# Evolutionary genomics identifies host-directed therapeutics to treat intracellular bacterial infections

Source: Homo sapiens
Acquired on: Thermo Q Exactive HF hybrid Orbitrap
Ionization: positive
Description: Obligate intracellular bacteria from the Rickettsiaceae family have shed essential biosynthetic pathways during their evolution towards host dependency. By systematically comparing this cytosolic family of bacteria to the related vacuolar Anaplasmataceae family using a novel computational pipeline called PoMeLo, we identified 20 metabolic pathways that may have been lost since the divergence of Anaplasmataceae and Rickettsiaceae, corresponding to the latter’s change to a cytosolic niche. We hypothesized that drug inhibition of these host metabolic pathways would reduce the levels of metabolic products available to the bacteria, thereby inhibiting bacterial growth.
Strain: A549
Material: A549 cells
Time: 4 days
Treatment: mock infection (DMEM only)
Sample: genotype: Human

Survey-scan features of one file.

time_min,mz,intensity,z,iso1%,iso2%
7.58,226.9618,1.8e6,-,-,-
7.58,302.6573,2.9e5,-,-,-
7.58,220.1671,2.6e5,-,-,-
7.59,342.0146,1.2e6,-,-,-
7.59,226.9683,7.7e5,-,-,-
7.59,171.0990,3.1e5,-,-,-
7.60,157.0834,8.4e5,-,-,-
7.60,90.9612,7.4e5,-,-,-
7.60,298.0967,4.6e5,-,-,-
7.60,207.0430,4.3e5,-,-,-
7.60,65.0129,2.8e5,-,-,-
7.61,410.0018,5.9e5,-,-,-
7.61,226.9303,5.4e5,-,-,-
7.61,145.0496,2.6e5,-,-,-
7.61,477.9897,2.4e5,-,-,-
7.62,274.0271,1.4e6,-,-,-
7.62,90.9915,4.1e5,-,-,-
7.62,130.0498,6.9e5,-,-,-
7.62,116.0705,5.4e5,-,-,-
7.62,84.0444,5.0e5,-,-,-
7.63,158.9574,6.1e5,-,-,-
7.68,226.8866,4.4e5,-,-,-
7.69,226.0448,6.1e5,-,-,-
7.70,335.1251,2.4e5,-,-,-
7.71,129.1386,4.6e5,-,-,-
7.71,227.0157,4.2e5,-,-,-
7.71,118.0651,1.9e6,-,-,-
7.72,294.9312,4.3e5,-,-,-
7.74,302.6553,2.9e5,-,-,-
7.75,226.9268,3.5e5,-,-,-
7.75,90.9851,2.3e5,-,-,-
7.75,90.9799,1.0e6,-,-,-
7.75,90.9606,6.9e5,-,-,-
7.75,90.9932,4.9e5,-,-,-
7.76,146.1175,8.1e5,-,-,-
7.77,214.0774,2.6e5,-,-,-
7.78,118.0651,1.9e6,-,-,-
7.78,64.0177,4.1e5,-,-,-
7.80,162.1042,4.4e5,-,-,-
7.81,322.1023,1.4e6,-,-,-
7.81,300.1204,5.2e5,-,-,-
7.82,280.1288,8.5e5,-,-,-
7.82,324.0927,6.2e5,-,-,-
7.82,182.0811,5.7e5,-,-,-
7.82,130.1590,5.1e5,-,-,-
7.82,203.1389,4.8e5,-,-,-
7.82,392.0800,4.2e5,-,-,-
7.82,390.0898,3.8e5,-,-,-
7.82,302.1108,7.9e5,-,-,-
7.82,162.1044,5.7e5,-,-,-
7.82,170.1002,5.6e5,-,-,-
7.82,233.1493,2.5e5,-,-,-
7.83,72.0808,8.1e5,-,-,-
7.83,80.1310,3.3e5,-,-,-
7.83,308.0867,3.2e5,-,-,-
7.84,126.1364,1.8e6,-,-,-
7.84,162.0500,1.5e6,-,-,-
7.84,90.9794,1.1e6,-,-,-
7.84,166.1346,1.1e6,-,-,-
7.84,70.0652,5.3e5,-,-,-
7.84,233.0871,3.2e5,-,-,-
7.84,162.1231,2.6e5,-,-,-
7.85,87.0440,2.8e5,-,-,-
7.86,226.9722,4.3e5,-,-,-
7.86,227.0121,4.1e5,-,-,-
7.86,230.0374,2.4e5,-,-,-
7.86,187.1131,2.0e6,-,-,-
7.86,241.1544,1.7e6,-,-,-
7.86,229.1546,1.6e6,-,-,-
7.86,169.9858,1.5e6,-,-,-
7.86,104.0705,1.4e6,-,-,-
7.86,262.1282,1.3e6,-,-,-
7.86,252.0823,9.1e5,-,-,-
7.86,174.0136,7.7e5,-,-,-
7.86,189.1233,7.0e5,-,-,-
7.86,228.0217,6.5e5,-,-,-
7.86,305.9605,6.1e5,-,-,-
7.86,148.0038,5.8e5,-,-,-
7.86,158.9718,5.6e5,-,-,-
7.86,158.9570,5.3e5,-,-,-
7.86,296.0091,4.8e5,-,-,-
7.86,242.0009,4.4e5,-,-,-
7.86,163.1094,4.4e5,-,-,-
7.86,252.0767,4.4e5,-,-,-
7.86,309.9883,3.8e5,-,-,-
7.86,86.0600,3.8e5,-,-,-
7.86,298.0248,3.5e5,-,-,-
7.86,215.1389,3.2e5,-,-,-
7.86,179.0450,3.1e5,-,-,-
7.86,301.9655,2.6e5,-,-,-
7.86,102.0913,2.6e5,-,-,-
7.86,295.0375,2.5e5,-,-,-
7.86,274.0594,2.5e5,-,-,-
7.86,64.0065,2.4e5,-,-,-
7.86,377.9758,2.4e5,-,-,-
7.86,125.0209,2.3e5,-,-,-
7.86,148.0343,2.2e5,-,-,-
7.87,237.9732,3.7e5,-,-,-
7.88,267.0883,1.0e6,-,-,-
7.88,144.1019,7.5e5,-,-,-
7.88,158.9580,3.3e5,-,-,-
7.88,811.3916,1.3e6,1,32,-
7.88,203.0525,7.8e5,-,-,-
7.88,165.9908,7.8e5,-,-,-
7.88,273.0553,5.9e5,-,-,-
7.88,485.1779,4.7e5,-,-,-
7.88,245.1064,4.0e5,-,-,-
7.88,271.0398,4.0e5,-,-,-
7.88,220.0193,3.9e5,-,-,-
7.88,417.6920,3.8e5,-,-,-
7.88,373.9476,2.9e5,-,-,-
7.88,227.0501,2.5e5,-,-,-
7.88,216.0948,2.4e5,-,-,-
7.88,428.1817,2.3e5,-,-,-
7.88,210.9777,2.3e5,-,-,-
7.89,126.0219,9.4e5,-,-,-
7.89,225.0345,5.2e5,-,-,-
7.89,274.0852,5.1e5,-,-,-
7.89,263.0975,3.8e5,-,-,-
7.90,219.1337,1.1e6,1,13,-
7.90,451.1841,4.5e5,-,-,-
7.90,789.4092,2.9e5,-,-,-
7.91,417.1904,9.1e5,-,-,-
7.91,310.1759,2.5e5,-,-,-
7.91,117.0739,6.6e5,-,-,-
7.91,424.2525,5.7e5,-,-,-
7.91,379.1525,3.9e5,2,51,-
7.91,178.0861,3.4e5,-,-,-
7.91,127.0501,2.5e5,-,-,-
7.92,368.1614,5.0e5,2,26,-
7.92,243.0949,4.3e5,-,-,-
7.92,413.1460,4.2e5,2,39,-
7.92,188.1110,3.6e5,-,-,-
7.92,603.2700,2.9e5,2,58,-
7.92,283.1262,2.7e5,-,-,-
7.93,77.0390,3.3e5,-,-,-
7.94,261.1443,5.5e5,-,-,-
7.94,403.6800,5.0e5,2,26,-
7.94,247.1286,4.5e5,-,-,-
7.94,414.6709,4.2e5,2,49,-
7.94,581.2881,2.9e5,-,-,-
7.95,74.0964,2.3e6,-,-,-
7.95,114.0661,5.3e5,-,-,-
7.95,762.3888,2.7e5,-,-,-
7.95,123.0552,2.8e6,-,-,-
7.95,213.1233,8.5e5,-,-,-
7.95,222.9976,8.0e5,-,-,-
7.95,249.0538,5.4e5,-,-,-
7.95,139.0978,4.5e5,-,-,-
7.95,244.9796,3.8e5,-,-,-
7.95,294.1445,2.4e5,-,-,-
7.96,102.1277,7.2e5,-,-,-
7.96,420.8846,3.2e5,-,-,-
7.96,98.9841,2.9e5,-,-,-
7.96,146.9803,2.8e5,-,-,-
7.96,488.8720,2.8e5,-,-,-
7.97,201.0157,2.4e6,1,5,-
7.97,106.0862,7.5e5,-,-,-
7.97,218.0422,2.8e5,-,-,-
7.97,747.9407,2.6e5,2,91,-
7.97,352.8973,2.9e5,-,-,-
7.99,74.0964,2.1e6,-,-,-
7.99,132.1018,6.8e5,-,-,-
7.99,184.0579,6.5e5,1,7,-
7.99,198.0889,5.3e5,-,-,-
8.00,260.1603,1.8e6,1,11,-
8.00,282.1422,3.5e5,-,-,-
8.00,247.1399,2.9e5,-,-,-
8.00,90.9767,1.8e6,-,-,-
8.00,593.3634,6.7e5,2,67,-
8.00,564.8172,3.2e5,2,60,-
8.01,261.1443,1.6e6,1,10,-
8.01,587.2557,2.5e5,2,70,-
8.02,283.0698,1.6e6,1,8,-
8.02,214.1013,5.7e5,-,-,-
8.02,77.0390,4.0e5,-,-,-
8.02,214.0995,5.6e5,-,-,-
8.02,214.0772,5.4e5,-,-,-
8.02,351.0570,2.6e5,-,-,-
8.03,228.0976,2.9e5,-,-,-
8.04,169.0970,6.6e5,-,-,-
8.04,144.9821,5.6e5,-,-,-
8.04,303.1451,5.4e5,-,-,-
8.04,280.1289,3.8e5,-,-,-
8.04,328.1534,3.1e5,-,-,-
8.05,269.9935,2.9e5,-,-,-
8.05,202.0063,2.5e5,-,-,-
8.05,134.0187,1.1e6,-,-,-
8.06,214.0799,5.4e5,-,-,-
8.06,214.0737,2.3e5,-,-,-
8.07,176.0405,1.4e6,-,-,-
8.07,285.1280,1.1e6,-,-,-
8.07,72.0444,9.3e5,-,-,-
8.07,110.0270,2.8e6,-,-,-
8.07,114.0662,1.5e6,-,-,-
8.07,170.0325,1.2e6,-,-,-
8.07,288.1664,9.4e5,1,14,-
8.07,366.2275,8.5e5,2,55,-
8.07,236.1632,4.6e5,-,-,-
8.07,366.1285,3.0e5,-,-,-
